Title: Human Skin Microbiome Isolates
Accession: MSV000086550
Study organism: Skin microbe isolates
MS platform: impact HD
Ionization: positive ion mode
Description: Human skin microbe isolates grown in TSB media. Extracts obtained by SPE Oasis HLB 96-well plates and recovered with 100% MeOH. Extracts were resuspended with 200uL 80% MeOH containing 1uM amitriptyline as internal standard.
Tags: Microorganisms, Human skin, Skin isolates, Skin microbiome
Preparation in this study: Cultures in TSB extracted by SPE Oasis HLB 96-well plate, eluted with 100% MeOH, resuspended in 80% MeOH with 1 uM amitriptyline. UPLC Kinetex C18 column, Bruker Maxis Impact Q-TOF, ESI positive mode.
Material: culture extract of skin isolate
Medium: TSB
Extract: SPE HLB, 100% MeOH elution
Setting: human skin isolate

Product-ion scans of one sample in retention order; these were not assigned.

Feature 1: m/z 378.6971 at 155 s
strong (>30%): 263.124 110.042 129.075 251.135 166.039 84.048 70.030
medium (5-30%): 234.107 155.058 209.073 120.053 127.060 223.138 235.104 226.101 224.158 264.127 339.192 244.113 176.097 184.087 364.166 252.153 336.156 86.064 221.122 139.061 88.007 166.064 178.112 294.144 233.123 351.240 111.044 130.078 217.115

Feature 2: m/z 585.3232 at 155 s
strong (>30%): 226.101 486.251 585.322 197.109
medium (5-30%): 171.054 339.192 325.176 198.106 169.111 148.036 115.058 487.256 70.030 371.185 227.104 120.053 155.058 438.266 242.135 101.041 214.137 127.060 469.227 132.039 307.164 270.131 189.067 166.064 143.057 389.195 129.075 86.027 416.205 86.064 326.178 229.102

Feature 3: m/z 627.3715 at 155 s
strong (>30%): 244.113 217.101 411.253 312.181 197.108 627.370 171.055 211.126 318.156 155.058 624.034 169.112 183.128
medium (5-30%): 127.060 294.169 120.053 129.076 147.052 310.201 412.256 189.066 70.030 143.056 86.063 199.088 393.241 86.027 242.098 132.039 229.103 215.121 528.300 245.116 292.189 226.102 171.091

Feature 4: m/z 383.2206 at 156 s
strong (>30%): 127.060 155.058
medium (5-30%): 70.030 86.064 129.076 215.121 120.053 116.042 110.042 240.154 156.060 84.048 128.062 136.051 169.111 115.058
weak (<5%): 143.093 171.055 183.128 143.057 268.153 197.109 86.028 211.125 272.148

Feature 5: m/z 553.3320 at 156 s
strong (>30%): 244.113
medium (5-30%): 211.126 147.052 183.128 245.115 553.332 70.030 227.085
weak (<5%): 127.060 130.023 155.058 169.111 310.201 343.187 212.129 171.054

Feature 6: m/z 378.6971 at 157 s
strong (>30%): 263.124 129.075 110.042 251.135 166.038
medium (5-30%): 84.048 70.030 234.107 223.138 120.053 264.128 226.101 235.104 339.192 209.073 244.113 176.097 364.165 221.122 336.157 224.157 178.112 198.104 166.063 130.078 156.053 351.240 322.165 252.139 227.086 357.205 86.063 155.058 361.226 164.058 217.115

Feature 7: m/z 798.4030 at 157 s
strong (>30%): 798.403 667.341 155.058
medium (5-30%): 440.209 383.184 539.279 400.177 668.344 649.330 511.283 422.197 268.152 183.128 639.346 394.201 127.060 596.302 240.155 132.039 244.113 650.334 325.176 540.283 272.112 521.268 372.179 329.135 343.151 640.348 189.067 441.212 396.216 550.261 397.203 512.286 466.225

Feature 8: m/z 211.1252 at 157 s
strong (>30%): 154.050 138.102 211.126 70.030
medium (5-30%): 183.128 98.029 86.064 155.130 153.042 114.063 155.055 127.059
weak (<5%): 126.052 194.098 137.045 166.100 111.999

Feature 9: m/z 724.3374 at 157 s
strong (>30%): 724.337 132.039 155.058 127.060 658.806 120.053 644.809 659.307 645.310
medium (5-30%): 428.207 171.055 585.271 279.120 585.771 229.107 244.113 556.760 205.044 189.066 659.807 645.811 70.030 129.076 626.807 352.124 469.242 177.080 612.811 557.260 613.310 722.379 721.383 627.307 324.127 286.128 242.097

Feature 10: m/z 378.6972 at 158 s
strong (>30%): 263.124 129.075 110.042 166.039 251.135
medium (5-30%): 84.048 234.107 70.030 120.053 223.138 226.102 264.127 235.104 209.073 339.193 244.113 176.097 364.166 336.157 221.121 178.113 224.156 351.241 166.063 322.167 198.104 156.053 111.044 357.204 130.078 217.116 86.064 361.225 252.141 233.123
weak (<5%): 319.128

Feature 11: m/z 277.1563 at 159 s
strong (>30%): 120.053 211.126 183.128 70.030 84.012 169.111 130.023 86.063
medium (5-30%): 244.114 147.052 166.064 227.085 197.108 171.091 98.029 181.076 264.194 115.058 186.071 184.132 84.047 266.173 231.097 121.057 199.090 126.027 212.130 136.051 72.045 98.944 187.123 110.042
weak (<5%): 216.115 131.023 155.059 129.076

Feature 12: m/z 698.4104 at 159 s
strong (>30%): 312.181 217.100 211.126 528.300 183.128 318.155
medium (5-30%): 268.152 482.293 294.169 313.183 383.221 529.303 171.091 199.089 215.121 218.104 70.030 483.296 510.289 365.209 212.129 143.093 319.158 226.102 300.143 381.242 486.252
weak (<5%): 184.131 454.298 339.193 269.154 155.057 295.172 228.154 384.224 464.282

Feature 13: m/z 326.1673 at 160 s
strong (>30%): 120.053 129.076
medium (5-30%): 226.138 116.042 136.050 279.121 103.024 320.150 121.056 70.030 84.048
weak (<5%): 274.142 292.153 247.128

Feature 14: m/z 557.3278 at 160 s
strong (>30%): 245.098 169.075
medium (5-30%): 141.077 120.053 444.240 199.089 312.180 181.076 294.169 70.030 557.327 183.129 187.124 211.126 246.128 392.174 246.102 155.058 171.090 316.155 217.116 86.064 133.035 215.121 127.060
weak (<5%): 298.143 268.151 427.214 171.054 445.242 313.182 197.109 129.076 244.113 169.112

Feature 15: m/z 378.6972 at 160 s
strong (>30%): 129.075 263.124 110.042 84.048 166.038 251.135 70.030
medium (5-30%): 120.053 234.108 235.102 264.127 86.064 223.138 226.101 209.074 176.097 339.192 224.158 244.115 178.113 143.093 221.123 156.054 336.157 155.059 364.164 252.139 166.063 127.060 184.088 351.241 217.116 139.061 233.120 88.007 322.166

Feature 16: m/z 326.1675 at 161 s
strong (>30%): 120.053 129.076
medium (5-30%): 226.138 136.050 116.042 103.024 279.120 70.030 121.056 320.150 84.048
weak (<5%): 292.153 274.141 247.128 130.079

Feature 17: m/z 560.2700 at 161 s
strong (>30%): 245.098 169.075
medium (5-30%): 141.077 120.053 246.101 392.174 560.269 70.030 316.154 217.116
weak (<5%): 170.078 298.143

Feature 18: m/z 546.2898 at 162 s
strong (>30%): 233.112 261.108
medium (5-30%): 234.115 279.121 376.178 143.093 70.030 136.050 116.042 127.059 155.058 262.111 171.054 171.091 226.102 120.053 129.075 377.181 268.152
weak (<5%): 110.042 143.056 280.124 86.027 145.073

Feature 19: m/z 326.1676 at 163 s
strong (>30%): 120.053 129.076
medium (5-30%): 226.138 136.050 116.042 103.024 279.120 121.056 70.030 320.149 84.048
weak (<5%): 274.142 292.152 247.128 130.079

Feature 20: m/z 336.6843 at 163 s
strong (>30%): 239.134 116.042 313.186 242.109 283.174 256.162 285.190 70.030
medium (5-30%): 127.060 185.083 155.058 296.159 217.115 169.086 197.084 265.151 240.137 120.053 174.106 197.108 112.058 115.058 274.141 167.070 157.082 72.046 279.132 314.190 194.108 214.112 172.086 117.045 284.178 152.057
weak (<5%): 243.112 154.073

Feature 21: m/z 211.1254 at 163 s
strong (>30%): 211.125 138.102 70.030 154.050 98.029 114.063 183.128
medium (5-30%): 72.009 153.042 155.131 86.064 127.060 166.100 194.097 110.031 167.131 209.110
weak (<5%): 139.105 125.043 126.051 155.054 137.045 111.997

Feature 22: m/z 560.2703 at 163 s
strong (>30%): 245.098 169.075
medium (5-30%): 141.077 120.053 529.321 70.030 246.101 155.058 217.115 171.054 129.076 127.060 560.268 392.175 557.315 211.126 316.153 86.064 239.133 530.323 183.128 199.089 298.141 558.314
weak (<5%): 171.091 170.078 226.102 115.058 86.028 445.223 181.076 143.057 244.113 132.040 189.067 312.180

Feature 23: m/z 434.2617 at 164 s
strong (>30%): 120.053 129.076 244.113
medium (5-30%): 226.138 169.075 116.042 247.095 389.210 141.077 147.052 326.167 70.030 279.121 121.056 326.669 245.113 217.116 263.125 211.127 320.148 390.214 248.098 84.048 132.039 169.111 216.116 136.050 86.064 253.131 407.223 227.085 227.140 428.280
weak (<5%): 170.077 130.023 157.110

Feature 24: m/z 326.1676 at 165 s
strong (>30%): 120.053 129.076
medium (5-30%): 226.138 136.050 116.042 103.024 279.121 70.030 320.149 84.048 121.056
weak (<5%): 274.142 292.153 247.128

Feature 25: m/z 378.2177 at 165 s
strong (>30%): 120.053 244.150 155.058 183.129 337.213
medium (5-30%): 70.030 129.076 147.089 226.138 127.060 365.209 252.119 304.680 217.116 245.153 240.154 84.048 130.060 121.056 338.217 110.042 156.060 103.024 167.059 305.180 302.138 211.126 245.113
weak (<5%): 227.139 263.124 116.042 366.211 184.133 86.064 130.078 253.122

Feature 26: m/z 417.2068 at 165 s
strong (>30%): 127.060 155.058
medium (5-30%): 120.053 70.030 116.042 156.061 128.063 302.140 217.115
weak (<5%): 211.125 274.141 263.125

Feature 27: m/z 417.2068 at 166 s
strong (>30%): 127.060 155.058
medium (5-30%): 120.053 70.030 116.042 156.061 128.063 217.116
weak (<5%): 302.139 211.126 274.141 263.124

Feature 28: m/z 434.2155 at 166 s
strong (>30%): 263.124 110.042 129.076
medium (5-30%): 70.030 120.053 264.127 176.097 251.135 226.102 84.048 434.215 166.038 355.151 337.140 217.115 289.145 207.131 223.138 235.103 169.075 244.113 221.122 166.063 181.040 234.108 351.241 141.077 116.042 111.045
weak (<5%): 86.064 382.179 400.191 130.079 364.168 84.012 156.054

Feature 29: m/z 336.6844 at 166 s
strong (>30%): 239.134 116.042 313.186 242.109 70.030 283.175 256.161 285.190
medium (5-30%): 127.060 185.083 155.058 296.159 217.116 169.086 197.109 265.152 240.137 174.106 120.053 197.084 112.058 274.141 157.081 72.046 115.058 314.191 194.109 214.112 167.070 117.045 279.132 284.179 286.192 172.086
weak (<5%): 130.023 154.073

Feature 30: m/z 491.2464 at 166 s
strong (>30%): 263.124
medium (5-30%): 264.128 201.104 70.030 166.064 183.128 181.076 211.125 233.112 120.053 229.101
weak (<5%): 102.025 209.073 72.046 136.050 279.120

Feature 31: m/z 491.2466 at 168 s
strong (>30%): 263.124
medium (5-30%): 233.112 70.030 183.128 264.128 136.050 211.125 201.104 261.109 279.120 116.042 166.064 120.053 181.076 86.064 229.102 72.045 102.025
weak (<5%): 209.074 217.115 376.179 374.199 234.115 197.108 169.111 245.112 129.076 202.107

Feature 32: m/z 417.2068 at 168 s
strong (>30%): 127.060 155.058
medium (5-30%): 120.053 70.030 116.042 156.061 128.063 217.116 302.138
weak (<5%): 263.124 274.140

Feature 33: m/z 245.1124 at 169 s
strong (>30%): 154.050 120.053
medium (5-30%): 172.090 70.030 153.042 103.024 98.029 217.116 245.111 155.053
weak (<5%): 148.051 137.046 131.022 121.056 125.044 111.998

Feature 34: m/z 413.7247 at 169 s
strong (>30%): 155.058 127.060 116.042
medium (5-30%): 70.030 410.245 120.053 342.192 263.124 382.249 302.137 132.054 229.117 217.115 110.042 240.142 169.112 274.141 342.695 156.060 129.075 411.248 313.679 239.135 143.092 368.199 254.138
weak (<5%): 112.058 197.084 393.219 226.138 257.113 115.059 128.063 169.082 86.063 353.220

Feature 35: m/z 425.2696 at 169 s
strong (>30%): 183.128 169.111 211.126 155.058 197.109 70.030 217.116
medium (5-30%): 244.149 116.042 337.213 215.121 120.053 86.064 310.200 212.129 252.118 127.060 184.131 170.114 129.076 147.088 240.154 126.027 365.209 312.180 218.119 198.111 245.113 98.029 72.046 156.060 338.216 425.269
weak (<5%): 245.152 226.138 130.059

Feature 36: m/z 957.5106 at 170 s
strong (>30%): 314.160
medium (5-30%): 434.198 644.340 315.163 226.102 531.254 436.250 616.345 217.101 524.306 645.344 406.202 435.201
weak (<5%): 323.161 408.255 617.348 532.257 183.128

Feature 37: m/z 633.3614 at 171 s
strong (>30%): 211.126 183.128 292.117 633.360 293.102 339.193 310.128 520.273
medium (5-30%): 452.281 86.064 242.134 247.092 177.081 521.277 324.218 182.060 70.030 212.129 340.195 184.132 205.078 294.104 120.053 101.041 311.131 245.149 476.247 503.247 423.217 453.283 132.039 391.154 504.245 306.207 341.245 273.146

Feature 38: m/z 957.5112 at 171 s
strong (>30%): 314.160
medium (5-30%): 434.198 644.340 226.101 315.163 531.254 436.250 616.346 217.100 524.306 512.268 406.202 645.343 435.201 733.318 408.254
weak (<5%): 323.161 229.138 617.347 183.128

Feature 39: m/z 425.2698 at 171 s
strong (>30%): 183.128 169.111 211.126 155.058 70.030 217.116 197.109 120.053 244.149
medium (5-30%): 337.212 116.042 127.059 252.119 129.075 86.064 240.154 184.131 84.048 365.209 110.042 147.088 310.200 215.121 245.113 170.113 312.181 212.129 338.215 130.059 136.050 226.102 130.975 126.027 156.059 218.118 155.095

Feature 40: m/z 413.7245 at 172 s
strong (>30%): 116.042 199.124 155.057 127.059 70.030 263.124 110.042 410.245 129.076 120.053
medium (5-30%): 86.064 342.193 132.054 382.250 86.027 240.141 217.063 84.012 227.122 229.116 169.111 84.048 143.093 156.055 217.116 313.682 235.103 190.103 189.104 226.139 239.137 342.695 254.135 251.134 201.085 171.055
